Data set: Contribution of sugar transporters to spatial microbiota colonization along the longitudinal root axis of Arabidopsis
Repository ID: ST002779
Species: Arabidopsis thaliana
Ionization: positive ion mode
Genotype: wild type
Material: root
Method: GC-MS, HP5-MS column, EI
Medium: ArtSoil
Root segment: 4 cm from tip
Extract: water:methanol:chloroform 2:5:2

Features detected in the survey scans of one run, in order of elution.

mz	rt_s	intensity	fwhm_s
217.095	1112	7.2e3	2
78.031	1118	5.0e3	16
217.092	1119	7.5e3	10
430.169	1119	6.0e3	2
520.218	1119	3.1e3	2
360.143	1119	3.6e3	2
318.146	1121	3.6e3	13
217.090	1123	6.1e3	5
165.125	1126	4.5e3	2
361.164	1130	5.8e3	3
217.094	1131	9.7e3	6
166.067	1131	8.7e3	1
448.182	1133	3.5e3	2
289.123	1133	3.2e3	2
129.069	1133	3.1e3	2
78.037	1135	6.8e3	5
401.373	1135	4.6e3	1
363.178	1135	1.0e4	2
117.071	1135	8.0e3	2
319.153	1135	6.7e3	2
157.066	1135	6.5e3	2
97.100	1135	6.0e3	2
257.099	1135	4.8e3	2
69.069	1135	4.4e3	2
401.377	1135	4.2e3	2
83.084	1135	4.0e3	2
93.036	1135	4.0e3	1
231.119	1135	3.5e3	1
133.014	1135	3.3e3	4
111.115	1135	3.1e3	2
245.133	1135	3.1e3	2
71.085	1135	3.0e3	2
115.055	1135	3.0e3	2
217.100	1136	2.3e4	2
273.130	1136	1.4e4	2
191.089	1136	9.2e3	2
183.081	1136	4.1e3	2
155.085	1136	3.8e3	2
253.013	1139	4.0e3	47
78.038	1139	6.9e3	4
